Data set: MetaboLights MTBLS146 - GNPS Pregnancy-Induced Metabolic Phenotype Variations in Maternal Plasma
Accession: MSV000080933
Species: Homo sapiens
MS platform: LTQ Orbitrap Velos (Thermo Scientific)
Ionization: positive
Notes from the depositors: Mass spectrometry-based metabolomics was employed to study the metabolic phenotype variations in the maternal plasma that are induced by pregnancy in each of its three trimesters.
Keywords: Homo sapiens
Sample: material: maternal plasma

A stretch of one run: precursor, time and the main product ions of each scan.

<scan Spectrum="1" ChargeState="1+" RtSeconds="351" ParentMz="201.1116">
<mass_to_charge>183.1299 129.0470 111.0941 147.0926 101.0862 155.0180 165.0551 169.0004 173.0688 153.1477 157.0361 145.1534</mass_to_charge>
<y>100 98 27 7 4 3 2 2 2 2 1 1</y>
</scan>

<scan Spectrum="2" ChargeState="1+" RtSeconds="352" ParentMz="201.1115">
<mass_to_charge>183.1090 129.0733 111.1033 147.0954 101.1281 155.0516 153.1892 169.0113 165.0882 173.1963</mass_to_charge>
<y>100 91 30 6 4 2 2 2 2 2</y>
</scan>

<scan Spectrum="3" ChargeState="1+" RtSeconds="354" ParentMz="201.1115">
<mass_to_charge>129.0580 183.0617 111.0566 147.0887 101.0905 168.9863 154.9896 165.0660 173.1209 153.0703 159.0735 157.1148 145.1473</mass_to_charge>
<y>100 91 27 7 4 3 2 2 2 2 1 1 1</y>
</scan>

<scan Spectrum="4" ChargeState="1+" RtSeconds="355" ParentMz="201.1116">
<mass_to_charge>183.1138 129.0677 111.0732 147.0392 101.0561 165.0669 154.9814 153.0562 169.0298 173.0817 157.0249 159.1917</mass_to_charge>
<y>100 94 28 7 4 3 2 2 2 2 1 1</y>
</scan>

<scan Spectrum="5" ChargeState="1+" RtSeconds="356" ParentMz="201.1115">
<mass_to_charge>183.1072 129.0438 111.0854 147.0465 101.0735 155.0429 153.1280 169.0667 165.1400 173.0518 145.1747 157.0008</mass_to_charge>
<y>100 100 28 7 4 3 2 2 2 1 1 1</y>
</scan>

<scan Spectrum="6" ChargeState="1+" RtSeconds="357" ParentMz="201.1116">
<mass_to_charge>183.1001 129.0787 111.1195 147.0843 101.1214 165.1629 169.0892 153.0643 155.0632 173.1217 157.1101 137.1325 159.1068</mass_to_charge>
<y>100 97 28 7 4 3 2 2 2 2 1 1 1</y>
</scan>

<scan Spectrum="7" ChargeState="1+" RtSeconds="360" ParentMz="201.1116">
<mass_to_charge>183.1228 129.0716 111.0717 147.0690 101.1024 169.0075 155.0678 153.1812 173.0959 159.1913 145.1313 157.1292 127.0447</mass_to_charge>
<y>100 100 31 8 4 4 2 2 2 1 1 1 1</y>
</scan>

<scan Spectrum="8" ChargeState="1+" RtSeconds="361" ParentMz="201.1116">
<mass_to_charge>129.0573 183.0643 111.0580 147.0268 101.0747 168.9801 155.0578 164.9940 157.0487 173.0580 119.0785 145.1925</mass_to_charge>
<y>100 100 29 7 4 3 2 2 2 1 1 1</y>
</scan>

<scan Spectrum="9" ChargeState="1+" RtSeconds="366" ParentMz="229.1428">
<mass_to_charge>211.1164 147.0816 129.1025 193.1653 142.1176 111.0877 83.1128 141.1769 101.1071 183.0672 196.9740 117.0983 201.1849 124.0213 211.9168 170.1955</mass_to_charge>
<y>100 48 36 12 12 6 5 5 3 2 2 2 2 1 1 1</y>
</scan>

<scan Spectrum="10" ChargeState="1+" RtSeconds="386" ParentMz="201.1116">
<mass_to_charge>183.0695 129.0400 111.0775 147.0315 101.1000 169.0105 155.0626 165.1325 157.1046 153.1548 137.1230 173.1461</mass_to_charge>
<y>100 98 28 9 4 4 3 2 2 2 1 1</y>
</scan>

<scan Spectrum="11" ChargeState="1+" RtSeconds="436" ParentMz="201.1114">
<mass_to_charge>183.0996 129.0816 111.0868 147.1157 101.1238 155.0402 169.0231 153.1943 165.0869 157.0000 173.1361 119.1573 145.1815</mass_to_charge>
<y>100 99 28 7 4 3 2 2 2 2 2 1 1</y>
</scan>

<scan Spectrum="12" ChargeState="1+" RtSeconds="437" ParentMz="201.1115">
<mass_to_charge>183.1135 129.0751 111.0974 147.0639 155.0061 165.1684 169.1229 153.0679 157.1025 173.1603</mass_to_charge>
<y>100 99 30 7 3 2 2 2 1 1</y>
</scan>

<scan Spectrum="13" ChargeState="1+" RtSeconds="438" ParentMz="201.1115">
<mass_to_charge>183.0955 129.0708 111.0712 147.0565 155.0915 165.1139 168.9958 153.1464 173.1342 157.0246</mass_to_charge>
<y>100 94 31 7 3 3 3 2 2 1</y>
</scan>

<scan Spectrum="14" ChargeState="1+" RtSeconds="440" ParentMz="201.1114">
<mass_to_charge>183.1022 129.0467 111.0899 147.1040 101.1208 155.0319 165.1518 169.0008 153.1667 173.1408 157.1112</mass_to_charge>
<y>100 97 31 7 4 3 2 2 2 2 1</y>
</scan>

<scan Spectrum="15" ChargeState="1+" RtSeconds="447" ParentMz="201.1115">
<mass_to_charge>129.1041 183.1263 111.1023 147.0798 101.1252 155.0466 165.0984 169.0263 153.1543 157.1267 173.1502 159.1848 171.0941</mass_to_charge>
<y>100 99 31 7 4 3 3 2 2 2 1 1 1</y>
</scan>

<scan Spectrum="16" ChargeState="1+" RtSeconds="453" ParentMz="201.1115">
<mass_to_charge>183.1425 129.1022 111.1411 147.0898 155.1497 101.1284 169.0186 165.0858 153.1325 173.1394 156.8944 171.0862</mass_to_charge>
<y>100 96 31 8 5 4 3 3 2 2 2 1</y>
</scan>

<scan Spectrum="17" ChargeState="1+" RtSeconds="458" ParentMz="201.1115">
<mass_to_charge>183.0953 129.1026 111.1101 147.0680 155.0540 101.1096 169.0521 165.1634 171.0191 153.1050 173.1973 157.0659 184.0615</mass_to_charge>
<y>100 93 28 6 6 5 4 2 2 2 2 2 1</y>
</scan>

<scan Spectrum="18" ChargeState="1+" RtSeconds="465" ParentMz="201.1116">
<mass_to_charge>183.1288 129.1092 111.0877 147.0893 155.0378 101.1164 169.0485 153.1040 165.1611 171.1591 173.1347 159.1730 157.0574 145.1815 114.1259</mass_to_charge>
<y>100 96 27 7 6 4 3 2 2 2 2 1 1 1 1</y>
</scan>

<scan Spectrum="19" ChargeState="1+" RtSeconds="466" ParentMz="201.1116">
<mass_to_charge>183.0995 129.0731 111.1028 147.0646 155.0262 169.0979 101.1182 165.1166 156.9999 171.0384 153.1736 173.0851</mass_to_charge>
<y>100 100 30 8 5 5 3 2 2 2 2 2</y>
</scan>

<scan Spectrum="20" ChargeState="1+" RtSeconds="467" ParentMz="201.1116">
<mass_to_charge>129.0672 183.0849 111.0860 147.0541 169.0495 155.0053 165.0774 156.9993 159.0798 173.0986 153.0061 170.9654 145.1474</mass_to_charge>
<y>100 99 28 6 4 3 2 2 1 1 1 1 1</y>
</scan>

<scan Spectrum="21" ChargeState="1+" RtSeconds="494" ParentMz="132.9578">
<mass_to_charge>88.9878 101.0291 87.0529 86.1067 105.0659 88.0459 90.0779 115.0377 91.1004 103.0577 116.1346 114.1267 102.0771 119.0272</mass_to_charge>
<y>100 49 24 21 11 10 9 7 3 2 2 1 1 1</y>
</scan>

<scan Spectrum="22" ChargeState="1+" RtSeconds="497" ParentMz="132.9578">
<mass_to_charge>89.0136 101.0465 87.0773 105.0752 88.0794 115.1102 73.0966 97.0862 116.0920 103.1298 119.1576</mass_to_charge>
<y>100 55 22 12 10 8 3 2 2 2 1</y>
</scan>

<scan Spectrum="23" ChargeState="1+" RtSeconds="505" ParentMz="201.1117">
<mass_to_charge>183.0800 129.0612 111.0699 155.0542 171.0083 147.0880 169.1278 173.1245 165.1642 157.1127 172.1203 153.2027</mass_to_charge>
<y>100 94 26 19 7 6 6 3 3 3 2 2</y>
</scan>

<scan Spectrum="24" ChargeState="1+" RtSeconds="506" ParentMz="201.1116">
<mass_to_charge>183.0838 129.0429 111.0527 155.0339 147.0114 170.9860 169.0167 101.0962 157.0005 173.1862 171.9829 153.0766 165.1069</mass_to_charge>
<y>100 94 25 19 8 8 6 4 4 3 2 2 2</y>
</scan>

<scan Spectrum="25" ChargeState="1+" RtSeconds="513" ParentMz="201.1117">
<mass_to_charge>183.0624 129.0569 111.0889 155.0159 171.0009 147.0107 169.0070 173.0171 157.0369 153.1280 172.0133 165.0889 159.1373 185.9229 143.0824 184.0959 137.1073</mass_to_charge>
<y>100 91 26 24 8 7 6 3 3 2 2 2 1 1 1 1 1</y>
</scan>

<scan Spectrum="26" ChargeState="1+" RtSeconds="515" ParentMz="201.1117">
<mass_to_charge>183.1001 129.0673 111.0941 155.0396 147.0587 171.0526 169.1330 173.0593 157.0518 165.1606 153.1266 172.0479 184.1769 159.1353</mass_to_charge>
<y>100 96 30 20 8 7 6 4 4 2 1 1 1 1</y>
</scan>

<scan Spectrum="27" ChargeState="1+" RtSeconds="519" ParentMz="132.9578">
<mass_to_charge>88.9797 101.0418 86.1082 87.0327 105.0816 115.0869 88.0399 90.0163 97.1074 116.1317 73.0854 119.0855 114.1015 79.0429</mass_to_charge>
<y>100 66 24 22 14 8 8 5 3 2 2 2 2 1</y>
</scan>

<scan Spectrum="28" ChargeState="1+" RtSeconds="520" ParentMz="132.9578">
<mass_to_charge>88.9701 101.0270 88.0527 90.0772 91.1257 115.0803 97.0793 103.0642 114.0935 84.9711</mass_to_charge>
<y>100 68 9 7 6 4 2 2 1 1</y>
</scan>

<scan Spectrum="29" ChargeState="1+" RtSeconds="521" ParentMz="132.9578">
<mass_to_charge>89.0112 101.0203 87.1084 105.0959 88.0341 115.1297 90.0561 119.0113 100.0498 116.0803 103.1222</mass_to_charge>
<y>100 63 27 17 8 7 7 2 1 1 1</y>
</scan>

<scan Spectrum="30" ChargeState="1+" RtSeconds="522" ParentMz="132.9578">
<mass_to_charge>89.0003 101.0790 87.1080 105.1089 88.0801 90.0651 115.0832 119.0981 116.1472</mass_to_charge>
<y>100 67 28 16 8 8 8 2 1</y>
</scan>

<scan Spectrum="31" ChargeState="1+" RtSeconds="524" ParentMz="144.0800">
<mass_to_charge>112.1387 127.1550 126.1304 116.1229 101.0736 102.1412 127.9099 113.0974 85.0130 115.0847 100.1101 125.0437 122.0993 108.1058 81.0974 79.0264 69.0957</mass_to_charge>
<y>100 58 41 35 24 12 10 7 6 6 5 3 3 2 2 1 1</y>
</scan>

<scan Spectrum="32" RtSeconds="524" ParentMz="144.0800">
<mass_to_charge>127.0534 112.1338 98.1146 117.0913 126.1346 99.0948 116.1448 101.0098 115.0676 102.1100 103.1357 99.9724 129.1173 128.0235 85.1201 106.0109</mass_to_charge>
<y>100 84 75 54 53 30 19 14 10 6 4 3 3 2 1 1</y>
</scan>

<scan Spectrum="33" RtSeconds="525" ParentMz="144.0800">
<mass_to_charge>127.1522 98.1149 99.1094 101.0911 102.1326 129.1537 88.0999 128.0108 113.0753 118.0817</mass_to_charge>
<y>100 52 35 16 15 10 8 6 5 1</y>
</scan>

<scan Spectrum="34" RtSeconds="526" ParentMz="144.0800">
<mass_to_charge>127.0544 99.1120 101.0920 128.0860</mass_to_charge>
<y>100 21 6 1</y>
</scan>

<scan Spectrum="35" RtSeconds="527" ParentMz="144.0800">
<mass_to_charge>127.0259 117.0581 99.1227 126.1188 85.1159 88.0981 102.0976 71.0779 99.9738 100.9470</mass_to_charge>
<y>100 34 28 18 4 3 3 2 2 1</y>
</scan>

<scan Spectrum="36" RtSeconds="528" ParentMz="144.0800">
<mass_to_charge>127.0662 99.0902 112.1014 117.1104 98.1223 126.0871 100.0158 117.8392 89.0233 100.9920</mass_to_charge>
<y>100 35 30 27 20 8 4 2 2 1</y>
</scan>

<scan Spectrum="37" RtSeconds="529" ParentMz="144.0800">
<mass_to_charge>127.0896 99.1316 126.1671 115.0850 101.1235 98.0420 71.0561 130.1468 84.9373</mass_to_charge>
<y>100 18 13 5 4 3 2 2 1</y>
</scan>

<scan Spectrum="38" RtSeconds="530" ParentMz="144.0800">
<mass_to_charge>127.0208 117.1187 112.1393 98.1314 99.1095 126.1158 118.1327 84.1174 101.1099 88.1246 128.1221 111.0817</mass_to_charge>
<y>100 46 40 38 29 9 7 4 4 4 3 1</y>
</scan>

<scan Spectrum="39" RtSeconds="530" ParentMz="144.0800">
<mass_to_charge>127.1410 99.1001 112.0806 117.1361 101.0699 126.1663 118.0741 102.0250 84.1097 100.1163 84.9986 129.0919 115.0211 108.9377</mass_to_charge>
<y>100 68 37 32 11 11 9 8 7 7 3 3 1 1</y>
</scan>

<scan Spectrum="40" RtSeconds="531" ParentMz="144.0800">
<mass_to_charge>127.0233 99.0993 112.0854 116.1176 101.0339 102.0193 100.0315 126.0836</mass_to_charge>
<y>100 51 17 8 6 4 3 2</y>
</scan>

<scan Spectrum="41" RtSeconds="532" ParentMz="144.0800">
<mass_to_charge>127.0073 99.0233 126.0667 117.1397 100.9642 129.1635 86.1167 88.0031 71.0296 102.0822 80.0376</mass_to_charge>
<y>100 22 16 8 3 3 3 2 2 1 1</y>
</scan>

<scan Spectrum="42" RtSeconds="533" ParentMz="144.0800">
<mass_to_charge>127.0307 98.0630 117.1148 116.0846 84.0964 126.0480 100.9642 57.0211 88.0282 111.1003 112.9879 84.9789 108.0426 114.0363 107.0524 100.0557 105.1401</mass_to_charge>
<y>100 29 27 19 15 13 9 8 7 4 3 3 2 2 2 2 1</y>
</scan>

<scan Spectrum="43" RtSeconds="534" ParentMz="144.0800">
<mass_to_charge>127.0444 112.0695 98.0521 117.0967 126.0884 84.1098 100.9358 118.0996 102.0631 128.0194 115.0528 85.0047 100.1168 109.0883 57.0858</mass_to_charge>
<y>100 40 32 24 15 12 9 7 4 3 3 3 2 1 1</y>
</scan>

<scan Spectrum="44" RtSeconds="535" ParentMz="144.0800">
<mass_to_charge>99.0805 126.1210 100.9742 115.1233 85.0360 113.0731 111.1519 99.9714 102.1225 125.0254</mass_to_charge>
<y>100 28 15 11 9 5 5 5 3 1</y>
</scan>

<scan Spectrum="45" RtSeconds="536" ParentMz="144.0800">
<mass_to_charge>127.0332 112.0640 99.0878 98.1052 116.0864 117.0210 102.0410 111.1102 113.1098 101.0701 129.1086 61.0233 71.0770 103.0327 109.1163</mass_to_charge>
<y>100 39 26 17 10 10 5 3 2 2 1 1 1 1 1</y>
</scan>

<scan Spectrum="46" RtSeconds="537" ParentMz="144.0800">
<mass_to_charge>127.0436 99.1367 112.0801 98.1298 117.1469 88.1218 126.1618 101.0540 100.0685 85.0810 109.0846 102.0931 86.0720 114.9859 70.0699</mass_to_charge>
<y>100 31 28 14 10 6 6 6 3 2 2 2 2 1 1</y>
</scan>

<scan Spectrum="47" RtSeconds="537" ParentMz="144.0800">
<mass_to_charge>127.0408 99.0863 117.1513 126.0361 85.1076 101.0289 102.1424 128.0864 113.0263 95.0954 115.0129</mass_to_charge>
<y>100 31 9 8 4 3 3 2 1 1 1</y>
</scan>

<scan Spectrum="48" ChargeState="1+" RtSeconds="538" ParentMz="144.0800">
<mass_to_charge>127.0877 112.0570 99.0682 98.1003 126.1280 84.0832 116.1457 88.1252 85.0471 101.1013 111.1303 113.1537 115.0543 102.1088 100.0222</mass_to_charge>
<y>100 32 28 16 14 14 7 5 4 4 4 2 2 1 1</y>
</scan>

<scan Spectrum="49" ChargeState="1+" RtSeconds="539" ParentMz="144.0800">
<mass_to_charge>127.0250 112.0659 99.1083 98.1134 126.1231 84.0978 116.0667 117.1229 101.0765 115.1321 84.9921 102.0828 71.0463 100.0516 113.0668</mass_to_charge>
<y>100 37 35 17 16 14 13 7 5 5 4 4 2 2 2</y>
</scan>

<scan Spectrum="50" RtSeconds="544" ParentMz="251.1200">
<mass_to_charge>223.0331 219.0023 233.1792 205.0025 207.0131 190.9784 209.0919 237.0133 215.2611 206.2034 193.1324 175.1437 221.2349</mass_to_charge>
<y>100 22 12 8 5 5 4 3 2 2 2 2 1</y>
</scan>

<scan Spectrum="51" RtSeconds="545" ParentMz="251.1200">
<mass_to_charge>222.9959 218.9442 233.2000 205.0354 207.0659 190.9963 208.9758 175.0703 179.0409 206.2477 236.9419 221.0532 215.1763 194.1566 242.1630 208.1269 125.1028</mass_to_charge>
<y>100 28 16 10 5 5 4 2 2 2 2 2 1 1 1 1 1</y>
</scan>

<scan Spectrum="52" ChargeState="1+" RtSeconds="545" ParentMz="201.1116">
<mass_to_charge>183.0958 129.1104 111.1017 155.1752 147.0893 169.1212 173.0704 157.1156 186.1670 171.1123 153.1784 172.1270 143.1100 184.1675 159.1786 83.1086</mass_to_charge>
<y>100 90 27 7 6 5 5 4 3 3 1 1 1 1 1 1</y>
</scan>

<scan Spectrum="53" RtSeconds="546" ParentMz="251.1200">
<mass_to_charge>222.9786 219.0903 233.1032 204.9427 207.0428 190.9679 209.0374 237.0075 215.0998 193.1727 194.1486 221.1951 179.0850 167.1566 206.1113</mass_to_charge>
<y>100 23 12 9 6 5 3 3 2 2 2 1 1 1 1</y>
</scan>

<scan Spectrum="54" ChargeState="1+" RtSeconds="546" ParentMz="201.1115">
<mass_to_charge>183.0651 129.0600 111.0702 169.0084 155.0189 173.0608 147.1771 170.9996 101.0972 186.1258 157.0190 165.1288 153.0780 183.8929 159.1281 157.9446 143.1110 172.0952</mass_to_charge>
<y>100 90 32 8 6 5 5 4 4 3 3 3 2 2 2 1 1 1</y>
</scan>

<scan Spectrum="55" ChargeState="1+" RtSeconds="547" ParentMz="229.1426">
<mass_to_charge>211.1205 147.0831 129.1011 197.0387 193.1427 111.0991 141.1347 183.0193 101.1116 185.1565 201.0533 199.1186 186.1615 187.1822 229.1397</mass_to_charge>
<y>100 44 37 11 11 8 5 5 3 3 3 2 2 2 2</y>
</scan>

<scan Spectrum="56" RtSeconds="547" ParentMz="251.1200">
<mass_to_charge>223.0308 219.0012 233.1412 205.0294 207.0042 191.0244 209.1377 215.2714 237.0085 221.2132 195.0793 206.0780 208.0312 175.0116 234.1923 181.1643 167.1508 193.0895</mass_to_charge>
<y>100 23 13 8 6 5 4 2 2 2 2 2 1 1 1 1 1 1</y>
</scan>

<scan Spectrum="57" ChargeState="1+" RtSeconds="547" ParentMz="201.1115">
<mass_to_charge>183.0967 129.0836 111.0905 169.1200 147.1304 155.1318 101.1193 171.0701 173.1005 157.0389 186.2165 165.2102 153.1025 159.1290 158.1392 145.0594 172.1224 184.0397</mass_to_charge>
<y>100 91 28 8 6 4 4 3 3 3 3 2 2 1 1 1 1 1</y>
</scan>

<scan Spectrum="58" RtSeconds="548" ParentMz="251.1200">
<mass_to_charge>223.0080 218.9788 233.1042 204.9724 207.0142 191.0296 208.9968 215.2251 206.1625 236.8084 175.1007</mass_to_charge>
<y>100 25 13 11 6 6 4 2 2 2 2</y>
</scan>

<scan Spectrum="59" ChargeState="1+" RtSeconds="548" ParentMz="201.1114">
<mass_to_charge>183.0570 129.0630 111.0571 169.0321 155.0310 147.0419 173.1741 171.0576 157.0202 186.1705 153.1518 145.1406 183.8003 165.0830 201.1145 172.0548</mass_to_charge>
<y>100 85 24 7 6 6 5 5 3 3 2 2 2 2 2 1</y>
</scan>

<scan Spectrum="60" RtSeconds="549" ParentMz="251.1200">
<mass_to_charge>223.0132 218.9841 233.1127 205.0004 206.9954 191.0316 208.9282 236.9868 193.0622 174.9680 222.1267 179.0152 220.9287 215.1195 195.1206</mass_to_charge>
<y>100 24 13 9 6 6 4 3 2 1 1 1 1 1 1</y>
</scan>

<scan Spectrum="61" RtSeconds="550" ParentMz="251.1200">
<mass_to_charge>222.9890 218.9803 233.0513 205.0288 207.0862 209.0574 190.9546 236.9486 175.0672 193.2061 215.2493 178.8724 224.0883 221.0679</mass_to_charge>
<y>100 20 12 8 6 3 3 3 2 1 1 1 1 1</y>
</scan>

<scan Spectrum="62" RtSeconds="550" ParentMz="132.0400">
<mass_to_charge>89.0020 88.0902 105.1364 103.9525 100.0413 87.0830 90.1022 102.0774 115.0770 100.9960 114.1019 113.0862 123.8301</mass_to_charge>
<y>100 12 7 6 6 6 3 2 2 2 2 1 1</y>
</scan>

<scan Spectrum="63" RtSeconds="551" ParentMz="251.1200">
<mass_to_charge>223.0190 218.9796 233.1509 204.9744 191.1270 207.0452 237.1079 209.0114 215.2180 193.0454 206.1310 221.0874 194.2054</mass_to_charge>
<y>100 21 11 8 4 4 3 3 2 2 1 1 1</y>
</scan>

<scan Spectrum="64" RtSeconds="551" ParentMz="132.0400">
<mass_to_charge>88.9758 86.0897 87.9785 86.9340 100.0435 90.0765 105.1208 104.1324 114.1429 101.0372 115.1561</mass_to_charge>
<y>100 80 11 6 6 6 5 4 2 2 1</y>
</scan>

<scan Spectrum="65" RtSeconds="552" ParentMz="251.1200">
<mass_to_charge>223.0404 219.0046 233.1227 204.9683 191.0097 206.9931 209.0410 237.0828 206.1289 175.0918 234.1523 221.1892 215.1904 195.2235 219.9315 179.0620 193.1123</mass_to_charge>
<y>100 20 13 12 6 4 3 3 2 2 2 1 1 1 1 1 1</y>
</scan>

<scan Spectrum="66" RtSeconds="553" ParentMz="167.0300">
<mass_to_charge>127.0070 134.9963 139.0579 149.0740 121.1225 120.0921 137.0100 125.1506 123.1441 81.0936 107.1461 153.1010 122.1583 133.0773 128.0208 136.0309</mass_to_charge>
<y>100 78 65 43 17 12 10 6 5 5 4 1 1 1 1 1</y>
</scan>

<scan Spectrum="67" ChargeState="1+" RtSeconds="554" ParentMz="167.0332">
<mass_to_charge>127.0282 139.0692 134.9851 149.0739 120.0890 121.1269 137.0575 125.1548 123.1091 81.0641 107.1259 138.0491 127.9535 148.1120 140.0145 153.0135</mass_to_charge>
<y>100 66 54 28 13 10 7 5 4 4 3 2 1 1 1 1</y>
</scan>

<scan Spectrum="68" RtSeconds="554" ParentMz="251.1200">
<mass_to_charge>223.0018 219.0056 204.9607 233.0482 190.9667 207.0192 147.0335 208.9836 236.9906 220.9769 179.0779 215.1903 206.1276 208.0579 174.9900 236.0301 195.0569 177.1910</mass_to_charge>
<y>100 21 21 14 5 5 5 4 2 2 2 1 1 1 1 1 1 1</y>
</scan>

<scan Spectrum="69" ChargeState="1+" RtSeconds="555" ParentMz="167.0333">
<mass_to_charge>127.0364 139.0795 134.9981 149.0677 120.1494 121.1219 137.0468 109.0585 138.1398 150.0660 135.9088 153.0991</mass_to_charge>
<y>100 57 53 32 11 8 8 2 2 2 1 1</y>
</scan>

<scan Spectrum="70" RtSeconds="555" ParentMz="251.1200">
<mass_to_charge>223.0461 205.0126 219.0048 233.1250 207.0288 147.0984 209.0129 191.0170 237.0345 215.2391 206.1270 221.0262 177.2305 195.1006</mass_to_charge>
<y>100 24 21 13 5 5 4 4 3 2 2 1 1 1</y>
</scan>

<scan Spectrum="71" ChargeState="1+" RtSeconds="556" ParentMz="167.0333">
<mass_to_charge>127.0033 139.0700 135.0158 149.0525 120.1437 137.0194 105.0408 125.1436 79.0279 81.0974 123.0948 97.0752 95.0667 153.0912 127.9107 109.1391 136.1190 85.1154</mass_to_charge>
<y>100 69 51 35 12 10 8 6 5 4 3 3 3 2 2 2 1 1</y>
</scan>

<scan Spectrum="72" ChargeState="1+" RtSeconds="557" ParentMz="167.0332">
<mass_to_charge>127.0091 139.0341 135.0014 149.0629 121.1012 137.0173 79.0983 95.0423 125.1289 123.0672 127.9835 109.1214 131.0786 148.1045 124.0810 140.0293 153.0587</mass_to_charge>
<y>100 77 54 45 16 13 6 5 4 4 2 2 2 2 2 2 1</y>
</scan>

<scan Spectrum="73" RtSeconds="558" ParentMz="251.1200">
<mass_to_charge>223.0024 205.0027 218.9977 233.1161 147.1024 209.0402 206.9731 190.9829 237.0347 217.1597 220.9888 206.1233 175.1596</mass_to_charge>
<y>100 20 19 13 5 4 4 4 3 1 1 1 1</y>
</scan>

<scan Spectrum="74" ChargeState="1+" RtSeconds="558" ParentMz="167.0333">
<mass_to_charge>127.0240 139.0994 134.9842 149.1020 121.1326 137.0549 105.1174 120.1423 107.1190 123.0858 111.1238 127.9493 136.1546 131.1527 153.1071 138.1231 87.0800</mass_to_charge>
<y>100 76 51 41 16 15 11 10 5 5 3 2 2 2 1 1 1</y>
</scan>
